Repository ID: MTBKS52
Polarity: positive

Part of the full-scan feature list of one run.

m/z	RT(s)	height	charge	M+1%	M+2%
156.962	4	9.1e0	-	-	-
114.966	6	1.0e1	-	-	-
186.957	6	2.7e1	-	-	-
142.963	6	1.3e1	-	-	-
139.965	9	1.2e1	-	-	-
303.874	10	1.0e1	-	-	-
130.963	11	4.0e1	-	-	-
118.943	13	1.0e1	-	-	-
163.939	14	1.1e1	-	-	-
107.954	14	9.1e0	-	-	-
128.953	15	4.0e1	-	-	-
142.957	15	1.2e1	-	-	-
112.951	15	9.1e0	-	-	-
184.980	15	8.1e0	-	-	-
145.928	16	2.6e1	-	-	-
130.966	20	4.1e1	-	-	-
241.879	21	1.1e1	-	-	-
107.950	21	1.2e1	-	-	-
117.933	22	2.4e1	-	-	-
112.951	24	1.8e1	-	-	-
145.934	25	2.7e1	-	-	-
128.949	26	4.3e1	-	-	-
118.947	28	8.9e0	-	-	-
130.964	31	4.1e1	-	-	-
115.963	34	8.7e0	-	-	-
145.930	35	3.0e1	-	-	-
114.969	36	1.3e1	-	-	-
130.966	37	3.5e1	-	-	-
145.925	38	2.4e1	-	-	-
113.965	39	3.9e1	-	-	-
149.950	39	1.1e1	-	-	-
303.887	39	8.7e0	-	-	-
146.164	41	6.6e1	-	-	-
475.778	43	6.0e1	-	-	-
524.895	43	5.5e1	-	-	-
232.923	43	4.1e1	-	-	-
100.023	43	3.8e1	-	-	-
785.803	43	3.6e1	-	-	-
483.853	43	3.4e1	-	-	-
368.870	43	3.3e1	-	-	-
568.821	43	2.4e1	-	-	-
116.987	43	2.3e1	-	-	-
328.889	43	2.2e1	-	-	-
759.796	43	1.9e1	-	-	-
744.720	43	1.7e1	-	-	-
270.945	43	5.8e1	-	-	-
285.891	43	5.6e1	-	-	-
300.896	43	5.4e1	-	-	-
613.869	43	5.0e1	-	-	-
245.864	43	4.5e1	-	-	-
301.898	43	4.4e1	-	-	-
614.863	43	3.9e1	-	-	-
610.867	43	3.9e1	-	-	-
482.848	43	3.4e1	-	-	-
152.033	43	2.4e1	-	-	-
410.914	44	6.1e1	-	-	-
445.825	44	5.5e1	-	-	-
446.824	44	4.9e1	-	-	-
117.944	44	4.2e1	-	-	-
129.022	44	3.9e1	-	-	-
674.804	44	3.8e1	-	-	-
123.040	44	2.9e1	-	-	-
105.962	44	1.9e1	-	-	-
145.949	44	1.5e1	-	-	-
132.999	44	3.0e1	-	-	-
399.826	44	2.9e1	-	-	-
149.952	44	2.7e1	-	-	-
1054.454	47	6.7e1	-	-	-
932.567	47	5.7e1	-	-	-
1167.423	47	5.4e1	-	-	-
970.489	48	6.6e1	-	-	-
1100.488	48	6.2e1	-	-	-
210.882	48	5.5e1	-	-	-
1024.497	48	5.1e1	-	-	-
214.844	48	6.7e1	-	-	-
105.107	50	5.9e1	-	-	-
296.062	50	5.0e1	-	-	-
134.047	51	5.5e1	-	-	-
120.064	51	4.3e1	-	-	-
300.056	51	1.7e1	-	-	-
520.915	52	1.9e1	-	-	-
203.050	52	3.5e1	-	-	-
177.061	52	3.3e1	-	-	-
320.962	53	1.4e1	-	-	-
204.086	56	2.9e1	-	-	-
1408.411	57	6.5e1	-	-	-
541.128	57	6.4e1	-	-	-
558.080	57	5.7e1	-	-	-
1750.517	57	5.6e1	-	-	-
115.034	57	3.4e1	-	-	-
706.170	57	6.4e1	-	-	-
475.175	57	5.4e1	-	-	-
577.098	57	2.7e1	-	-	-
744.072	58	4.7e1	-	-	-
775.124	58	3.9e1	-	-	-
265.014	58	3.3e1	-	-	-
370.074	58	2.5e1	-	-	-
841.222	58	2.3e1	-	-	-
247.042	59	5.1e1	-	-	-
1239.184	59	2.4e1	-	-	-
